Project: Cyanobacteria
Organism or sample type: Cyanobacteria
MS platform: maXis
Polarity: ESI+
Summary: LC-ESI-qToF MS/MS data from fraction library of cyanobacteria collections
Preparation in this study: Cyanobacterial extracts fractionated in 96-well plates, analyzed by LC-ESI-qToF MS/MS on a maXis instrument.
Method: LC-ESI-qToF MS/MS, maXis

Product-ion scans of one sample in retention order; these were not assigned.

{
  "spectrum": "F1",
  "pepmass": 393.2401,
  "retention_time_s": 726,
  "moz": [158.964,178.122,196.133,215.050,226.953,255.052,262.208,325.063,376.212,391.198,391.286],
  "y": [85,47,75,41,87,45,47,40,61,100,46]
}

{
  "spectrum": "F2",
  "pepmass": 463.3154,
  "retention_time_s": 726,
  "moz": [122.038,177.085,199.208,203.061,216.924,226.950,227.951,243.941,295.082,326.007,373.311,380.140,393.207,393.289,394.217,404.145,423.249,430.916,432.772,460.301,461.288,461.320],
  "y": [30,30,25,24,29,100,48,32,25,21,22,28,38,22,24,21,21,19,33,24,46,24]
}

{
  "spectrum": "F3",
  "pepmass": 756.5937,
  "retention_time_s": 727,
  "moz": [158.967,201.094,221.085,226.954,228.139,229.114,246.140,285.128,301.219,320.148,347.986,359.029,362.930,398.845,407.183,490.153,584.396,689.413,696.514,697.519,698.630,754.605],
  "y": [61,31,45,100,31,29,50,29,32,71,30,29,65,34,35,34,45,29,43,30,34,30]
}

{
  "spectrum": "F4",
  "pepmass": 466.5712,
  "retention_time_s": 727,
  "moz": [158.961,192.157,199.101,202.984,214.251,226.955,240.272,242.280,265.962,273.141,323.121,363.047,382.343,398.993,402.347,423.110,428.283,463.279,463.394,463.781,464.300,464.780],
  "y": [30,22,17,17,27,40,22,17,49,22,18,19,19,18,23,20,42,65,24,100,46,27]
}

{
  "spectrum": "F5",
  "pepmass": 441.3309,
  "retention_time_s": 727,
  "moz": [128.148,218.075,220.022,254.287,265.950,304.978,319.230,331.184,338.284,349.197,359.257,371.170,375.236,399.203,399.251,435.210,438.008,438.241,438.496,439.234,439.341,439.500],
  "y": [30,32,52,45,31,31,30,33,31,29,30,33,32,28,29,30,37,80,36,100,45,37]
}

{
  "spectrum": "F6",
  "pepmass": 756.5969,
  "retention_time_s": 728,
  "moz": [125.109,149.048,225.042,226.950,228.135,277.212,287.042,300.059,302.130,320.149,362.918,430.933,472.266,504.112,584.390,585.403,609.389,644.410,645.402,696.514,697.518,753.483],
  "y": [36,34,43,100,44,32,38,44,51,75,84,40,49,30,64,39,31,40,31,46,42,34]
}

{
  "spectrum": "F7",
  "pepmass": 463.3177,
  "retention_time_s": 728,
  "moz": [149.019,158.967,226.947,227.956,242.284,249.144,275.174,306.039,315.730,324.113,325.064,347.155,353.158,357.144,389.223,393.209,394.213,419.303,428.226,460.305,461.156,461.262],
  "y": [28,42,59,27,25,35,32,28,26,29,26,25,25,25,34,61,100,46,33,25,24,25]
}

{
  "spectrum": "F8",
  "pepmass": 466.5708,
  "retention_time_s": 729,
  "moz": [116.056,127.039,130.001,149.024,158.962,200.096,205.141,240.262,242.285,262.872,265.958,271.325,283.179,373.714,395.181,402.314,427.285,463.261,463.305,463.776,464.301,464.504],
  "y": [23,26,27,31,25,26,24,24,53,26,24,26,23,30,23,24,29,31,73,100,25,27]
}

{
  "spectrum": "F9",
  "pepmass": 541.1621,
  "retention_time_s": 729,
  "moz": [122.096,124.093,129.981,147.064,186.081,226.950,244.177,254.290,265.960,268.298,270.980,301.066,319.005,338.979,346.976,360.866,506.093,537.442,538.259,538.586,539.290,539.654],
  "y": [57,43,57,49,53,66,43,43,85,45,91,43,54,47,50,48,43,68,45,100,90,47]
}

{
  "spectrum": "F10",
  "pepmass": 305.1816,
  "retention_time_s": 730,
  "moz": [56.031,113.059,129.982,169.007,241.250,245.154,303.103,303.136,303.169],
  "y": [36,37,25,34,36,39,100,37,36]
}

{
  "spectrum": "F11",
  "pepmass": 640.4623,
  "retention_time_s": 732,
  "moz": [158.964,173.148,187.033,226.950,227.202,230.112,242.916,283.258,284.263,296.344,372.949,415.201,436.996,447.896,532.824,566.895,569.310,586.551,591.255,637.386,637.461,637.587],
  "y": [100,31,31,80,41,33,36,47,51,34,38,43,34,34,34,35,61,33,35,45,33,48]
}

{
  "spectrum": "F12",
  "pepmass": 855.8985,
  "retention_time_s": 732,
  "moz": [129.990,157.046,158.964,217.100,226.951,227.001,241.216,242.932,265.958,289.085,291.194,294.934,362.925,378.926,425.208,441.300,441.952,583.889,586.773,612.901,702.859,715.744],
  "y": [9,10,32,9,100,10,10,11,10,11,9,10,11,10,9,15,10,15,9,9,12,10]
}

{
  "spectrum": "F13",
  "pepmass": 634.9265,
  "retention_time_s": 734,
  "moz": [158.964,208.073,226.952,247.206,294.203,338.334,350.943,362.928,417.804,430.914,432.918,441.316,465.223,466.538,498.896,515.886,520.589,553.270,569.315,597.879,598.904,631.931],
  "y": [56,10,100,10,10,10,11,99,10,65,10,11,12,12,11,10,10,11,19,10,13,10]
}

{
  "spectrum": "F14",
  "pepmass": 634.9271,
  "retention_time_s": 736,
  "moz": [158.964,226.951,235.133,273.128,282.321,283.275,294.936,314.987,362.926,367.916,378.910,408.259,430.912,431.917,468.314,498.903,499.910,566.891,569.320,598.414,602.383,632.438],
  "y": [50,100,20,9,9,12,27,10,47,10,10,9,59,10,11,14,9,18,16,10,9,12]
}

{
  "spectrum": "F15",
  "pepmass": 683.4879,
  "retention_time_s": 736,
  "moz": [158.962,226.952,243.139,257.090,278.289,286.304,298.186,312.298,315.189,335.215,355.202,379.914,384.060,388.178,495.250,549.868,635.317,649.405,670.683,681.638,681.724,683.498],
  "y": [38,100,43,49,39,35,36,36,34,64,34,37,38,39,37,34,42,34,37,41,38,95]
}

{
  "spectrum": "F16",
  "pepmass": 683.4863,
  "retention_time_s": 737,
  "moz": [150.126,165.013,226.951,242.925,243.941,294.934,298.283,373.257,383.994,430.909,441.287,447.903,481.018,514.315,597.330,599.174,610.396,613.334,643.732,679.542,680.984,681.789],
  "y": [80,69,77,65,69,88,72,66,88,97,77,80,75,71,83,66,68,100,72,75,69,68]
}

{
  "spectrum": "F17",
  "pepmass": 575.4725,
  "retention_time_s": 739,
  "moz": [133.087,158.957,173.085,189.099,242.932,289.096,320.864,333.168,362.922,405.112,441.310,463.303,464.313,504.095,507.124,508.932,510.145,565.372,573.334,573.418,573.844,573.883],
  "y": [39,44,54,39,49,43,44,42,40,45,54,100,55,50,50,45,43,41,92,42,42,45]
}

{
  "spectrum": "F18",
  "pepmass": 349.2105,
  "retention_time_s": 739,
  "moz": [99.000,142.123,174.050,218.171,281.922,328.747,347.136,347.161,347.250],
  "y": [44,53,46,100,58,52,79,98,42]
}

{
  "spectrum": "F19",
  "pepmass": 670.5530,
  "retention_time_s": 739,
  "moz": [133.092,158.967,216.924,226.950,243.938,311.296,362.928,401.933,430.909,446.255,469.929,498.892,558.371,559.381,560.372,566.911,638.754,667.398,667.568,668.406,668.621,668.669],
  "y": [19,40,29,90,26,34,72,56,28,100,19,20,55,31,30,19,24,72,33,24,38,24]
}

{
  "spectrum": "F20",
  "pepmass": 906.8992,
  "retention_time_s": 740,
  "moz": [150.919,158.963,181.050,226.952,261.072,270.985,284.266,294.932,360.877,362.926,430.912,498.902,566.891,567.209,634.883,702.865,770.859,838.834,880.302,889.270,903.561,904.569],
  "y": [8,12,9,100,7,8,8,13,7,28,23,9,10,9,19,13,14,8,7,7,14,13]
}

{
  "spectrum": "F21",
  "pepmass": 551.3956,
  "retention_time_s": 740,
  "moz": [130.160,181.046,199.059,199.099,200.105,217.121,226.956,254.282,256.271,268.295,270.981,282.319,311.190,441.296,466.242,481.264,482.270,482.527,483.265,519.346,547.598,548.328],
  "y": [77,62,100,31,32,34,34,56,34,56,34,52,31,33,32,87,39,47,33,33,38,45]
}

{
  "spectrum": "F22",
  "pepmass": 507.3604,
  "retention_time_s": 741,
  "moz": [155.061,164.142,167.015,173.046,181.117,256.877,282.321,284.296,302.997,367.432,371.169,375.211,417.244,437.237,437.284,438.241,441.296,459.221,501.217,504.511,504.993,505.349],
  "y": [31,31,37,38,34,28,30,33,30,28,77,31,25,100,25,33,35,26,26,26,26,30]
}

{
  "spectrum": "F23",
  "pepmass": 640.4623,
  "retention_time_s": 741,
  "moz": [122.095,177.090,197.980,226.951,256.982,283.276,311.295,311.933,355.338,389.105,401.936,463.303,553.290,569.316,570.940,575.426,576.426,577.431,608.397,634.291,637.367,638.609],
  "y": [10,12,10,12,10,10,19,11,10,12,12,20,10,19,12,100,28,13,11,11,27,14]
}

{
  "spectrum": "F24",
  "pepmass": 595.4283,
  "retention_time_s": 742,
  "moz": [158.965,185.896,215.163,226.951,229.120,254.270,265.973,268.291,275.108,288.794,294.933,311.180,320.885,362.923,406.211,430.906,469.008,525.285,526.295,541.791,564.353,593.377],
  "y": [34,38,26,100,35,29,36,35,27,37,40,73,32,74,27,28,27,54,50,32,35,45]
}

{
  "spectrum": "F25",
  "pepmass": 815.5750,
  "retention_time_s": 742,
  "moz": [109.100,117.094,134.999,158.972,200.956,226.949,243.015,243.939,265.960,270.977,299.160,350.261,388.849,447.907,467.565,517.953,557.425,683.015,699.976,729.615,809.449,813.450],
  "y": [23,22,23,25,20,100,22,21,40,38,22,21,21,25,22,23,22,21,20,23,21,30]
}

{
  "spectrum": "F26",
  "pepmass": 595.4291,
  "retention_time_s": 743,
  "moz": [189.084,226.948,227.250,230.251,251.233,267.181,270.313,310.128,311.178,333.956,362.924,492.542,525.289,526.284,550.587,561.374,564.339,574.587,591.516,592.320,593.351,593.514],
  "y": [30,51,55,49,33,34,30,31,55,50,36,48,88,100,40,31,37,30,31,34,30,36]
}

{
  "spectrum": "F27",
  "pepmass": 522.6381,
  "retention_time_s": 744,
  "moz": [130.158,184.889,216.920,240.267,268.304,270.322,271.317,339.173,385.173,435.114,439.160,439.905,455.283,456.330,485.797,499.258,508.460,519.224,519.303,519.562,520.568,520.839],
  "y": [39,43,44,44,42,71,83,48,44,44,51,48,40,39,44,41,46,52,63,97,100,80]
}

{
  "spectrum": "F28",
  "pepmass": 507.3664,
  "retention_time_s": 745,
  "moz": [133.087,194.082,254.280,304.982,318.008,437.198,437.239,438.250,439.146,439.240,440.185,441.296,442.304,464.518,496.354,504.340,504.512,505.288,505.339,505.425,505.507,505.534],
  "y": [36,37,35,45,61,37,64,85,62,37,46,92,85,42,41,39,48,58,55,100,57,54]
}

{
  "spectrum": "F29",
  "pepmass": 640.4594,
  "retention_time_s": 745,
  "moz": [158.963,159.970,205.090,217.097,232.989,256.258,309.282,315.172,432.933,446.365,455.323,463.299,477.003,480.403,523.609,573.401,575.450,606.877,617.354,637.435,638.380,638.427],
  "y": [100,65,71,48,54,52,51,54,53,57,66,48,61,70,49,66,65,66,65,53,70,54]
}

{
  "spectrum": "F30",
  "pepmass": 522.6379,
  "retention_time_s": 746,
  "moz": [124.125,173.083,177.112,241.268,254.286,268.273,270.315,282.315,336.084,397.198,424.856,454.182,454.975,455.301,456.326,493.567,494.012,519.565,519.841,520.281,520.336,520.568],
  "y": [37,40,34,44,36,39,100,33,38,38,34,36,38,47,35,35,45,36,34,36,33,59]
}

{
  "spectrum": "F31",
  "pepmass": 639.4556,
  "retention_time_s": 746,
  "moz": [185.081,200.193,265.963,283.268,294.955,299.133,311.291,316.123,333.949,362.929,371.157,371.226,521.639,569.304,570.307,591.307,606.897,628.411,636.318,636.453,637.222,637.399],
  "y": [32,39,61,48,35,41,38,33,35,34,38,31,43,55,48,32,40,32,36,40,30,100]
}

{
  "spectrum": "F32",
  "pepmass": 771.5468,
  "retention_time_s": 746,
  "moz": [200.100,226.950,227.953,228.958,232.974,244.165,251.209,362.926,363.925,421.319,430.910,465.362,497.091,498.908,499.901,537.932,566.894,574.475,583.395,634.880,769.663,769.747],
  "y": [22,83,20,19,21,19,23,69,19,26,60,19,21,45,20,21,100,19,19,47,26,44]
}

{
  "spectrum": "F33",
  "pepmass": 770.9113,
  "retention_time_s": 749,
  "moz": [158.963,197.974,226.951,265.077,294.935,319.226,362.927,401.935,422.888,430.908,431.909,477.325,498.897,566.887,567.888,602.555,605.920,634.877,684.640,702.855,733.341,766.545],
  "y": [24,7,100,9,7,7,40,7,7,43,13,7,47,28,7,8,8,19,8,7,8,9]
}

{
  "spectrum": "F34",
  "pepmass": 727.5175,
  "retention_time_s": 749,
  "moz": [137.107,158.961,173.020,210.039,214.108,226.953,249.914,253.871,270.971,328.029,343.125,469.931,524.825,590.051,592.808,595.871,627.945,660.324,661.470,685.433,686.454,724.449],
  "y": [43,78,49,40,42,61,43,43,47,44,44,45,54,46,59,41,67,39,41,100,66,38]
}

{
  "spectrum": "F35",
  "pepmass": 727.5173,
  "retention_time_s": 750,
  "moz": [184.886,216.921,226.952,249.907,252.870,320.865,326.071,390.999,430.910,460.928,520.852,522.976,524.866,544.881,658.383,661.439,669.463,685.428,685.974,686.437,715.244,724.438],
  "y": [39,39,72,38,40,41,57,41,100,40,45,40,44,47,41,42,52,96,40,68,42,40]
}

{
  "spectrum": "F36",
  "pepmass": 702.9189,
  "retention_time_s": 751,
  "moz": [158.977,181.882,200.966,226.968,227.983,257.117,265.999,273.205,294.962,303.000,325.092,362.955,430.946,431.060,432.960,466.356,498.941,566.929,567.932,568.925,677.553,699.452],
  "y": [29,6,8,100,10,7,11,7,18,6,7,27,97,9,11,7,58,24,10,6,6,6]
}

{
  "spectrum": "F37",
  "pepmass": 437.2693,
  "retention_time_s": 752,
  "moz": [184.902,212.120,233.004,243.973,252.893,300.989,308.354,320.893,325.128,342.223,364.172,371.192,389.194,434.324,435.252,435.406,437.269],
  "y": [6,5,4,4,4,5,4,5,5,4,5,9,4,5,3,4,100]
}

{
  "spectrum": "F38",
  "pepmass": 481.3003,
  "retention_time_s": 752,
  "moz": [150.052,156.956,158.981,190.916,226.966,227.097,243.966,254.301,259.933,277.930,291.257,293.197,294.958,379.204,413.275,441.327,442.323,478.319,479.364,481.302],
  "y": [6,7,8,6,8,6,5,7,7,7,6,6,5,8,5,18,5,6,6,100]
}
